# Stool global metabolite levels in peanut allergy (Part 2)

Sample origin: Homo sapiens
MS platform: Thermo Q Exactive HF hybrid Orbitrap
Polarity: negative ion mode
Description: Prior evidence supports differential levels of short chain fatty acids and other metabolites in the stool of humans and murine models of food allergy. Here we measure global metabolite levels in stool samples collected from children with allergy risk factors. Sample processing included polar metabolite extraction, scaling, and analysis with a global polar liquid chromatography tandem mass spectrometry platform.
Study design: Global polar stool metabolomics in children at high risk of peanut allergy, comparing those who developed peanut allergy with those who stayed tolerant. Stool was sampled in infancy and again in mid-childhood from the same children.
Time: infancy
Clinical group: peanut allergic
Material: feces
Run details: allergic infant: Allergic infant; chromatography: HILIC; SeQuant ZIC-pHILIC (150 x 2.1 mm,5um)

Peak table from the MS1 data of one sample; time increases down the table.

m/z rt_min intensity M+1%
110.0352 6.86 6.6e4 -
271.0828 6.86 4.8e4 -
103.9980 6.86 4.6e4 -
98.0236 6.86 4.4e4 -
123.9013 6.86 4.4e4 -
130.0866 6.88 3.6e5 5
237.0978 6.88 1.1e5 -
279.0985 6.88 9.4e4 17
322.1406 6.88 8.1e4 -
185.0453 6.88 6.3e4 -
103.0199 6.88 4.7e4 -
185.0925 6.88 4.4e4 -
199.0720 6.91 2.0e5 11
243.0620 6.91 8.7e4 -
116.9277 6.91 6.6e4 -
344.1824 6.91 5.7e4 -
134.0532 6.91 4.8e4 -
197.0451 6.94 2.6e5 11
176.0381 6.94 9.7e4 -
303.0721 6.94 9.1e4 -
100.0388 6.94 7.6e4 -
85.0283 6.94 6.2e4 -
273.0616 6.94 4.8e4 -
141.0550 6.97 3.8e5 -
202.1080 6.97 2.4e5 -
324.0229 6.97 1.4e5 16
164.0345 6.97 1.2e5 -
518.2356 6.97 1.0e5 -
476.2250 6.97 9.8e4 -
100.0396 6.97 8.0e4 -
221.0664 6.97 7.5e4 -
235.0455 6.97 7.5e4 -
164.1087 6.97 5.8e4 -
113.0235 6.97 5.8e4 -
179.0344 6.97 5.4e4 -
304.1511 6.97 4.6e4 -
73.0174 6.97 4.5e4 -
201.0764 6.99 3.2e5 9
166.0537 6.99 2.5e5 -
121.0287 6.99 1.5e5 -
273.0882 6.99 6.8e4 -
171.0295 6.99 5.5e4 -
171.1383 6.99 5.1e4 -
207.0507 7.02 2.0e5 -
117.0549 7.02 1.3e5 -
531.1832 7.02 8.9e4 35
299.1135 7.02 6.0e4 -
182.0451 7.02 5.1e4 -
145.0136 7.02 4.8e4 -
248.1135 7.02 4.6e4 -
189.0400 7.05 1.0e5 -
116.0708 7.05 9.5e4 -
289.1405 7.05 7.6e4 -
88.0393 7.05 6.5e4 -
116.9278 7.05 5.8e4 -
90.9702 7.05 5.4e4 -
189.0959 7.05 4.5e4 -
93.0335 7.08 2.5e5 -
241.0827 7.08 8.3e4 -
344.1826 7.08 5.5e4 -
182.0455 7.08 5.2e4 -
173.0949 7.08 4.5e4 -
212.0563 7.10 1.1e5 -
323.0982 7.10 1.1e5 -
135.0015 7.10 6.4e4 -
181.0709 7.10 6.2e4 -
300.0392 7.10 5.1e4 -
317.0873 7.10 5.1e4 -
129.0549 7.10 5.1e4 -
115.0391 7.10 4.8e4 -
194.0454 7.13 2.8e5 -
222.0769 7.13 1.9e5 18
480.2196 7.13 1.8e5 18
157.0126 7.13 1.7e5 -
341.0673 7.13 1.6e5 -
176.0559 7.13 1.3e5 -
99.0442 7.13 8.2e4 -
90.0265 7.13 6.7e4 -
72.9920 7.13 5.6e4 -
278.1245 7.15 2.0e5 13
174.0402 7.15 1.7e5 -
161.0088 7.15 1.5e5 -
239.1131 7.15 9.4e4 -
261.1090 7.15 8.8e4 -
187.0243 7.15 7.2e4 -
140.9679 7.15 6.0e4 -
113.0235 7.15 5.7e4 -
288.1085 7.15 5.0e4 -
128.0346 7.15 5.0e4 -
298.1044 7.15 4.9e4 -
449.2323 7.18 1.9e5 26
373.1591 7.18 1.3e5 -
181.0500 7.18 7.5e4 -
89.0085 7.18 7.0e4 -
387.1408 7.18 6.7e4 -
121.0287 7.21 3.8e5 5
159.0294 7.21 2.1e5 -
246.0979 7.21 1.8e5 -
117.0549 7.21 1.5e5 -
403.1718 7.21 1.5e5 -
203.1033 7.21 7.6e4 -
135.0585 7.21 6.6e4 -
151.0726 7.21 6.0e4 -
146.0452 7.23 1.1e5 -
158.0453 7.23 7.8e4 -
203.0671 7.23 7.3e4 -
144.0741 7.26 9.3e4 -
89.0079 7.26 6.8e4 -
144.0378 7.26 4.8e4 -
174.0767 7.28 3.5e5 -
144.5579 7.28 1.9e5 -
101.0234 7.28 1.3e5 -
106.0415 7.28 1.3e5 -
203.0668 7.28 9.9e4 -
141.0551 7.28 5.1e4 -
206.1028 7.28 4.9e4 -
225.0071 7.28 4.6e4 -
165.0221 7.31 3.9e5 -
205.0348 7.31 1.8e5 -
301.1404 7.31 1.5e5 21
203.0557 7.31 1.3e5 -
249.0614 7.31 1.3e5 -
343.0892 7.31 1.0e5 -
151.0064 7.31 5.9e4 -
396.1119 7.31 5.6e4 -
274.0932 7.31 5.5e4 -
117.0186 7.31 4.8e4 -
216.0874 7.31 4.6e4 -
233.1041 7.31 4.4e4 -
226.0833 7.33 1.9e5 -
433.1211 7.33 1.3e5 20
521.1370 7.33 8.0e4 -
90.9704 7.33 6.3e4 -
89.0386 7.33 5.7e4 -
243.1235 7.36 1.4e5 -
173.0814 7.36 9.3e4 -
106.0414 7.36 8.9e4 -
263.0770 7.36 8.1e4 -
472.1682 7.36 5.5e4 -
110.0351 7.36 4.8e4 -
487.1318 7.36 4.6e4 -
147.0567 7.36 4.5e4 -
157.0500 7.39 3.6e5 -
147.0292 7.39 3.4e5 -
368.0832 7.39 1.2e5 -
411.1266 7.39 4.7e4 -
143.1071 7.41 1.4e5 -
209.0736 7.41 6.1e4 -
150.0660 7.41 5.6e4 -
280.1050 7.41 5.4e4 -
115.0756 7.44 1.0e5 -
150.0553 7.46 1.3e5 -
113.0236 7.46 5.4e4 -
276.0907 7.46 4.4e4 -
203.0181 7.49 1.8e5 -
377.1353 7.49 1.4e5 -
265.0189 7.49 1.3e5 -
187.0717 7.49 1.3e5 -
135.0114 7.49 1.1e5 -
262.0932 7.49 8.2e4 -
90.9702 7.49 7.3e4 -
187.0971 7.49 7.3e4 -
213.0511 7.49 5.7e4 -
240.0514 7.49 5.1e4 -
185.0927 7.49 4.9e4 -
80.0108 7.49 4.5e4 -
274.0925 7.49 4.5e4 -
182.0333 7.52 3.6e5 -
128.0070 7.52 2.6e5 -
309.1190 7.52 1.8e5 -
215.0822 7.52 1.3e5 -
347.1458 7.52 9.5e4 -
144.0741 7.52 8.2e4 -
197.0311 7.52 5.9e4 -
131.0706 7.52 5.9e4 -
245.0969 7.52 5.8e4 -
174.4301 7.52 5.0e4 -
181.6155 7.52 4.8e4 -
180.4595 7.52 4.7e4 -
234.0802 7.52 4.6e4 -
310.0965 7.54 3.8e5 13
267.0832 7.54 1.8e5 -
225.1481 7.54 1.4e5 -
171.5584 7.54 1.2e5 -
362.0965 7.54 9.2e4 -
209.0483 7.54 8.3e4 -
385.0625 7.54 7.8e4 -
461.1291 7.54 7.7e4 -
324.1437 7.54 7.0e4 -
160.0259 7.54 6.2e4 -
201.1125 7.54 6.0e4 -
262.1497 7.54 5.9e4 -
179.0209 7.54 5.5e4 -
181.0809 7.57 3.6e5 5
288.0836 7.57 2.8e5 -
188.0739 7.57 1.9e5 -
270.0982 7.57 1.6e5 22
130.1131 7.57 1.0e5 -
121.0572 7.57 8.8e4 -
224.0407 7.57 8.2e4 -
